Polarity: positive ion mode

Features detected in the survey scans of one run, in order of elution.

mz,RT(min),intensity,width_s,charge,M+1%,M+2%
555.444,16.46,1.1e1,4,-,-,-
662.650,16.47,4.3e1,11,1,59,-
660.644,16.47,4.3e1,8,-,-,-
664.674,16.47,3.9e1,10,-,-,-
593.581,16.47,3.2e1,6,-,-,-
551.532,16.47,2.6e1,9,-,-,-
656.622,16.47,2.3e1,6,-,-,-
601.540,16.47,2.2e1,4,-,-,-
430.917,16.47,1.8e1,6,-,-,-
717.718,16.47,1.5e1,7,-,-,-
470.468,16.47,1.4e1,6,-,-,-
182.962,16.47,1.2e1,4,-,-,-
576.541,16.48,5.3e1,4,-,-,-
607.595,16.48,3.7e1,14,-,-,-
651.667,16.48,2.7e1,5,-,-,-
677.669,16.48,2.7e1,4,-,-,-
570.601,16.48,2.5e1,6,-,-,-
637.650,16.48,2.2e1,3,-,-,-
561.503,16.48,2.0e1,4,-,-,-
675.650,16.48,1.8e1,5,-,-,-
643.592,16.48,1.7e1,5,-,-,-
582.591,16.49,5.5e1,4,-,-,-
583.602,16.49,2.7e1,4,-,-,-
553.553,16.49,2.6e1,11,-,-,-
556.576,16.49,2.4e1,6,-,-,-
651.656,16.49,2.3e1,7,-,-,-
528.558,16.49,1.8e1,5,-,-,-
720.725,16.49,1.7e1,6,-,-,-
535.498,16.49,1.6e1,7,-,-,-
406.336,16.49,1.4e1,6,-,-,-
500.513,16.49,1.4e1,7,-,-,-
536.518,16.50,4.1e1,11,-,-,-
539.546,16.50,2.3e1,3,-,-,-
521.493,16.50,1.8e1,5,-,-,-
170.099,16.50,1.5e1,6,-,-,-
355.293,16.50,1.4e1,4,-,-,-
393.301,16.50,1.0e1,5,-,-,-
646.618,16.51,4.3e1,3,-,-,-
548.510,16.51,3.7e1,10,-,-,-
689.670,16.51,2.1e1,5,-,-,-
569.580,16.51,1.9e1,5,-,-,-
686.668,16.51,1.9e1,4,-,-,-
719.719,16.51,1.6e1,6,-,-,-
547.490,16.51,1.6e1,3,-,-,-
613.546,16.51,1.5e1,3,-,-,-
588.551,16.52,4.0e1,9,-,-,-
678.701,16.52,3.9e1,6,-,-,-
427.300,16.52,2.9e1,14,-,-,-
537.511,16.52,2.8e1,4,-,-,-
587.523,16.52,1.9e1,7,-,-,-
338.346,16.52,1.6e1,4,-,-,-
701.662,16.52,1.5e1,6,-,-,-
105.955,16.52,1.5e1,11,-,-,-
414.271,16.52,1.1e1,4,-,-,-
391.282,16.52,1.1e1,4,-,-,-
594.592,16.52,5.6e1,7,-,-,-
635.623,16.52,2.7e1,7,-,-,-
633.615,16.52,2.5e1,4,-,-,-
515.361,16.52,1.9e1,4,-,-,-
559.494,16.52,1.7e1,3,-,-,-
604.576,16.53,4.9e1,12,-,-,-
273.164,16.53,4.3e1,5,-,-,-
602.564,16.53,4.1e1,14,-,-,-
644.598,16.53,3.3e1,3,-,-,-
510.500,16.53,3.0e1,10,-,-,-
560.510,16.53,3.0e1,3,-,-,-
680.719,16.53,1.9e1,4,-,-,-
397.304,16.53,1.4e1,6,-,-,-
497.492,16.53,1.1e1,14,-,-,-
638.653,16.54,3.1e1,6,1,55,-
702.698,16.54,2.7e1,6,-,-,-
549.525,16.54,2.4e1,9,-,-,-
257.134,16.54,1.3e1,4,-,-,-
243.894,16.54,1.3e1,6,-,-,-
519.456,16.54,1.2e1,7,-,-,-
671.617,16.54,1.2e1,8,-,-,-
642.596,16.55,3.6e1,6,-,-,-
638.665,16.55,3.1e1,7,1,56,-
637.660,16.55,2.6e1,3,-,-,-
672.655,16.55,2.5e1,7,-,-,-
541.556,16.55,1.9e1,9,-,-,-
685.639,16.55,1.4e1,4,-,-,-
576.552,16.56,5.1e1,9,1,59,-
646.636,16.56,4.2e1,4,-,-,-
565.552,16.56,3.3e1,17,-,-,-
619.595,16.56,2.3e1,5,-,-,-
625.643,16.56,2.1e1,4,-,-,-
259.149,16.56,1.4e1,4,-,-,-
550.526,16.57,4.4e1,3,-,-,-
537.521,16.57,2.8e1,9,-,-,-
610.627,16.57,4.5e1,10,-,-,-
324.329,16.57,3.3e1,3,-,-,-
574.528,16.57,2.9e1,7,-,-,-
338.339,16.57,2.2e1,4,-,-,-
718.712,16.57,2.2e1,6,-,-,-
643.604,16.57,1.4e1,7,-,-,-
698.663,16.57,1.3e1,4,-,-,-
596.620,16.58,4.7e1,7,-,-,-
554.563,16.58,4.4e1,13,1,51,-
522.497,16.58,3.2e1,11,1,47,-
583.606,16.58,2.3e1,5,-,-,-
498.509,16.58,2.0e1,4,-,-,-
673.643,16.58,1.8e1,3,-,-,-
616.582,16.59,4.5e1,6,-,-,-
674.652,16.59,3.1e1,7,-,-,-
589.558,16.59,2.9e1,4,-,-,-
471.332,16.59,2.9e1,7,-,-,-
621.440,16.59,2.9e1,6,-,-,-
665.684,16.59,2.4e1,3,-,-,-
547.499,16.60,1.7e1,6,-,-,-
730.727,16.60,1.3e1,4,-,-,-
654.593,16.60,1.3e1,3,-,-,-
746.755,16.60,1.1e1,4,-,-,-
508.934,16.60,1.1e1,4,-,-,-
441.303,16.61,3.4e1,4,-,-,-
588.542,16.61,3.0e1,5,-,-,-
704.703,16.61,2.4e1,7,-,-,-
362.929,16.61,1.9e1,5,-,-,-
304.300,16.61,1.5e1,8,-,-,-
170.099,16.61,1.3e1,5,-,-,-
600.560,16.62,2.3e1,6,-,-,-
661.639,16.62,1.9e1,8,-,-,-
568.574,16.63,4.8e1,6,-,-,-
571.497,16.63,1.8e1,4,-,-,-
557.472,16.63,1.5e1,8,-,-,-
406.333,16.63,1.4e1,5,-,-,-
146.985,16.63,3.4e1,15,-,-,-
593.583,16.63,2.9e1,6,-,-,-
603.564,16.63,2.6e1,5,-,-,-
532.489,16.63,2.0e1,4,-,-,-
401.938,16.63,1.8e1,5,-,-,-
523.496,16.63,1.4e1,4,-,-,-
511.512,16.63,1.3e1,3,-,-,-
662.658,16.64,4.4e1,10,1,67,-
690.686,16.64,3.3e1,12,-,-,-
621.610,16.64,3.2e1,7,-,-,-
702.694,16.64,2.8e1,9,-,-,-
515.369,16.64,2.6e1,6,-,-,-
508.495,16.64,2.6e1,4,-,-,-
686.649,16.64,2.5e1,7,-,-,-
569.594,16.64,2.0e1,6,-,-,-
518.467,16.64,1.8e1,13,-,-,-
326.884,16.64,1.4e1,5,-,-,-
359.240,16.64,1.2e1,6,-,-,-
821.551,16.64,1.2e1,3,-,-,-
243.123,16.64,1.0e1,8,-,-,-
540.550,16.65,4.1e1,5,-,-,-
538.537,16.65,4.0e1,6,-,-,-
593.572,16.65,3.0e1,5,-,-,-
399.310,16.65,2.8e1,6,-,-,-
146.981,16.65,2.6e1,6,-,-,-
583.590,16.65,2.5e1,2,-,-,-
549.507,16.65,2.4e1,8,-,-,-
522.510,16.65,2.3e1,7,-,-,-
640.568,16.65,1.4e1,8,-,-,-
624.645,16.66,3.6e1,6,-,-,-
575.537,16.66,2.1e1,3,-,-,-
186.148,16.66,1.6e1,9,-,-,-
103.959,16.66,1.5e1,9,-,-,-
229.141,16.67,3.5e1,6,-,-,-
485.361,16.67,3.2e1,3,-,-,-
430.918,16.67,2.8e1,12,-,-,-
556.572,16.67,2.4e1,6,-,-,-
455.284,16.67,1.4e1,5,-,-,-
492.449,16.67,1.3e1,5,-,-,-
582.592,16.68,5.3e1,9,-,-,-
441.317,16.68,4.2e1,6,-,-,-
273.170,16.68,4.1e1,11,-,-,-
579.572,16.68,3.7e1,5,-,-,-
633.611,16.68,2.9e1,8,-,-,-
658.624,16.68,2.9e1,10,-,-,-
714.681,16.68,2.1e1,4,-,-,-
642.608,16.68,1.8e1,6,-,-,-
639.212,16.68,1.8e1,2,-,-,-
136.023,16.68,1.7e1,12,-,-,-
690.666,16.68,2.7e1,3,-,-,-
589.544,16.68,2.5e1,7,-,-,-
561.504,16.68,2.5e1,4,-,-,-
613.184,16.68,2.4e1,3,-,-,-
186.153,16.68,2.0e1,5,-,-,-
279.162,16.69,5.1e1,3,-,-,-
167.033,16.69,4.5e1,3,-,-,-
436.347,16.69,3.5e1,4,-,-,-
615.143,16.69,3.1e1,6,-,-,-
651.660,16.69,2.3e1,6,-,-,-
708.748,16.69,1.4e1,4,-,-,-
514.534,16.70,1.1e1,2,-,-,-
577.550,16.71,2.7e1,5,-,-,-
496.486,16.71,2.5e1,15,-,-,-
555.573,16.71,1.7e1,3,-,-,-
619.453,16.71,1.6e1,8,-,-,-
259.157,16.71,1.5e1,4,-,-,-
576.542,16.72,4.3e1,7,-,-,-
229.144,16.72,3.3e1,4,-,-,-
607.603,16.72,3.1e1,4,-,-,-
658.636,16.72,3.0e1,6,-,-,-
566.878,16.72,1.1e1,5,-,-,-
592.575,16.73,5.5e1,2,-,-,-
783.583,16.73,4.5e1,5,-,-,-
645.609,16.73,2.3e1,6,-,-,-
587.540,16.73,1.9e1,3,-,-,-
543.451,16.73,1.2e1,3,-,-,-
632.610,16.73,4.8e1,4,-,-,-
660.635,16.73,3.8e1,16,-,-,-
574.534,16.73,2.9e1,4,-,-,-
600.549,16.73,2.7e1,8,-,-,-
515.346,16.73,2.3e1,8,-,-,-
383.284,16.73,1.4e1,7,-,-,-
331.203,16.73,1.4e1,5,-,-,-
614.199,16.73,1.2e1,6,-,-,-
624.201,16.74,4.5e1,9,1,58,-
610.612,16.74,4.3e1,5,-,-,-
554.566,16.74,4.2e1,19,-,-,-
602.571,16.74,4.1e1,4,-,-,-
583.598,16.74,2.5e1,9,-,-,-
586.537,16.74,2.0e1,5,-,-,-
301.155,16.74,1.9e1,6,-,-,-
675.646,16.75,2.9e1,9,-,-,-
642.596,16.75,2.9e1,9,-,-,-
579.564,16.75,2.7e1,3,-,-,-
649.642,16.75,2.6e1,6,-,-,-
584.612,16.75,2.0e1,3,-,-,-
498.505,16.75,1.8e1,5,-,-,-
523.505,16.75,1.5e1,8,-,-,-
695.719,16.75,1.4e1,5,-,-,-
529.372,16.75,1.3e1,10,-,-,-
612.189,16.76,4.1e1,4,-,-,-
635.628,16.76,3.9e1,3,-,-,-
524.522,16.76,3.3e1,3,1,45,-
581.583,16.76,3.2e1,8,-,-,-
649.655,16.76,3.0e1,4,-,-,-
619.597,16.76,2.8e1,8,-,-,-
182.190,16.76,2.7e1,5,-,-,-
522.493,16.76,2.6e1,4,-,-,-
102.090,16.76,2.4e1,4,-,-,-
669.610,16.76,1.0e1,3,-,-,-
650.653,16.77,4.6e1,9,-,-,-
595.601,16.77,3.2e1,5,-,-,-
609.618,16.77,3.0e1,5,-,-,-
471.332,16.77,2.3e1,6,-,-,-
217.107,16.77,2.1e1,4,-,-,-
257.136,16.77,1.7e1,6,-,-,-
102.094,16.77,1.5e1,4,-,-,-
610.621,16.78,4.7e1,5,-,-,-
637.645,16.78,3.2e1,8,-,-,-
605.575,16.78,3.1e1,8,-,-,-
688.674,16.78,2.9e1,20,-,-,-
555.560,16.78,2.5e1,8,-,-,-
661.645,16.78,2.5e1,10,-,-,-
575.528,16.78,2.1e1,8,-,-,-
652.552,16.78,1.5e1,3,-,-,-
441.301,16.79,3.9e1,7,-,-,-
630.598,16.79,3.6e1,11,-,-,-
549.514,16.79,3.5e1,5,-,-,-
487.366,16.79,2.3e1,6,-,-,-
535.498,16.79,2.2e1,8,-,-,-
599.538,16.79,1.4e1,4,-,-,-
514.525,16.79,1.3e1,3,-,-,-
440.950,16.79,1.2e1,3,-,-,-
622.632,16.79,5.7e1,4,-,-,-
441.309,16.79,3.8e1,6,-,-,-
652.678,16.79,3.0e1,5,-,-,-
704.697,16.79,2.5e1,5,-,-,-
355.285,16.79,2.1e1,6,-,-,-
626.662,16.79,1.8e1,4,-,-,-
365.887,16.79,1.6e1,4,-,-,-
170.098,16.79,1.5e1,4,-,-,-
616.580,16.80,4.4e1,23,-,-,-
609.607,16.80,2.8e1,4,-,-,-
182.192,16.80,2.4e1,6,-,-,-
680.706,16.80,2.3e1,5,1,48,-
640.589,16.80,2.2e1,4,-,-,-
538.536,16.81,4.3e1,4,-,-,-
399.309,16.81,4.2e1,10,-,-,-
574.542,16.81,3.1e1,9,-,-,-
362.928,16.81,2.7e1,6,-,-,-
639.660,16.81,2.0e1,7,-,-,-
659.638,16.81,1.6e1,6,-,-,-
551.540,16.82,2.8e1,6,-,-,-
690.699,16.82,2.6e1,4,-,-,-
560.516,16.82,2.6e1,6,-,-,-
149.027,16.82,1.9e1,9,-,-,-
634.873,16.82,1.3e1,4,-,-,-
105.957,16.82,1.2e1,8,-,-,-
124.084,16.82,1.1e1,9,-,-,-
648.642,16.83,5.4e1,8,-,-,-
536.523,16.83,3.8e1,9,-,-,-
565.549,16.83,3.2e1,7,-,-,-
534.503,16.83,2.7e1,7,-,-,-
520.484,16.83,2.5e1,9,-,-,-
573.513,16.83,2.1e1,4,-,-,-
684.643,16.83,1.6e1,5,-,-,-
173.080,16.83,1.3e1,4,-,-,-
618.602,16.84,5.5e1,3,-,-,-
650.667,16.84,5.1e1,3,-,-,-
273.168,16.84,4.8e1,9,-,-,-
129.990,16.84,3.6e1,21,-,-,-
569.588,16.84,2.9e1,14,-,-,-
692.701,16.84,2.7e1,6,-,-,-
532.482,16.84,2.4e1,5,-,-,-
518.462,16.84,1.8e1,5,-,-,-
714.696,16.84,1.5e1,4,2,53,-
304.973,16.84,3.1e1,14,-,-,-
597.611,16.84,2.7e1,9,-,-,-
567.574,16.84,2.6e1,4,-,-,-
659.619,16.84,2.2e1,6,-,-,-
653.667,16.84,2.2e1,4,-,-,-
442.300,16.84,1.3e1,4,-,-,-
536.514,16.85,3.3e1,11,-,-,-
690.677,16.85,2.7e1,5,-,-,-
563.533,16.85,2.5e1,5,-,-,-
693.717,16.85,1.9e1,5,-,-,-
559.498,16.85,1.6e1,4,-,-,-
103.956,16.85,1.4e1,6,-,-,-
482.470,16.85,1.3e1,9,-,-,-
719.746,16.85,1.3e1,7,-,-,-
657.619,16.85,1.3e1,7,-,-,-
604.587,16.86,5.0e1,6,-,-,-
628.576,16.86,2.9e1,11,-,-,-
197.978,16.86,1.8e1,14,-,-,-
521.478,16.86,1.7e1,10,-,-,-
558.495,16.86,1.7e1,6,-,-,-
492.456,16.86,1.4e1,6,-,-,-
610.633,16.87,4.2e1,5,-,-,-
560.523,16.87,3.1e1,3,-,-,-
647.636,16.87,2.7e1,4,-,-,-
658.635,16.87,2.7e1,5,-,-,-
686.646,16.87,2.4e1,5,-,-,-
512.506,16.87,2.4e1,3,-,-,-
712.693,16.87,2.1e1,3,-,-,-
673.640,16.87,2.0e1,5,-,-,-
605.898,16.87,1.6e1,6,-,-,-
359.242,16.87,1.4e1,4,-,-,-
157.083,16.87,1.3e1,7,-,-,-
582.598,16.88,4.8e1,7,-,-,-
512.520,16.88,2.3e1,9,-,-,-
600.543,16.88,2.2e1,5,-,-,-
700.678,16.88,2.2e1,6,-,-,-
633.614,16.88,2.1e1,2,-,-,-
857.192,16.88,1.6e1,3,-,-,-
259.154,16.88,1.2e1,3,-,-,-
638.656,16.89,4.2e1,17,-,-,-
674.660,16.89,3.7e1,18,-,-,-
652.672,16.89,3.5e1,5,-,-,-
551.535,16.89,2.5e1,4,-,-,-
631.597,16.89,2.5e1,21,-,-,-
537.516,16.89,2.3e1,8,-,-,-
401.942,16.89,2.3e1,5,-,-,-
575.528,16.89,2.0e1,4,-,-,-
598.636,16.89,1.9e1,4,-,-,-
383.273,16.89,1.7e1,6,-,-,-
705.701,16.89,1.7e1,5,-,-,-
765.499,16.89,1.5e1,5,-,-,-
540.547,16.90,4.2e1,27,1,47,-
672.654,16.90,3.1e1,6,-,-,-
629.586,16.90,2.0e1,4,-,-,-
519.462,16.90,1.5e1,3,-,-,-
523.487,16.90,1.5e1,4,-,-,-
550.184,16.90,4.2e1,6,-,-,-
574.532,16.90,3.7e1,6,-,-,-
605.585,16.90,3.0e1,6,-,-,-
614.567,16.90,2.7e1,7,-,-,-
667.706,16.90,1.4e1,5,-,-,-
644.609,16.91,3.9e1,5,-,-,-
129.988,16.91,3.9e1,3,-,-,-
539.540,16.91,3.0e1,15,-,-,-
523.496,16.91,2.5e1,5,-,-,-
355.282,16.91,2.2e1,4,-,-,-
700.672,16.91,2.2e1,3,-,-,-
508.487,16.91,2.1e1,6,-,-,-
185.118,16.91,1.9e1,5,-,-,-
359.247,16.91,1.6e1,6,-,-,-
545.482,16.91,1.5e1,4,-,-,-
634.632,16.92,5.3e1,8,-,-,-
443.338,16.92,3.0e1,7,-,-,-
430.915,16.92,3.0e1,13,-,-,-
552.181,16.92,2.9e1,3,-,-,-
556.587,16.92,2.4e1,5,-,-,-
544.116,16.92,1.9e1,6,-,-,-
436.364,16.92,1.5e1,4,-,-,-
632.619,16.93,5.1e1,8,-,-,-
624.647,16.93,4.9e1,8,-,-,-
690.691,16.93,2.5e1,4,-,-,-
563.523,16.93,2.3e1,5,-,-,-
571.485,16.93,1.7e1,5,-,-,-
744.752,16.93,1.7e1,3,-,-,-
136.025,16.93,1.4e1,8,-,-,-
688.678,16.94,3.6e1,15,-,-,-
614.555,16.94,2.4e1,4,-,-,-
597.625,16.94,2.2e1,4,-,-,-
626.567,16.94,1.9e1,2,-,-,-
765.469,16.94,1.6e1,7,-,-,-
718.723,16.94,1.5e1,3,-,-,-
634.866,16.94,1.5e1,7,-,-,-
660.640,16.95,4.4e1,8,-,-,-
182.193,16.95,3.2e1,4,-,-,-
576.550,16.95,5.2e1,14,-,-,-
662.662,16.95,4.3e1,7,-,-,-
644.604,16.95,3.8e1,4,-,-,-
549.514,16.95,2.7e1,6,-,-,-
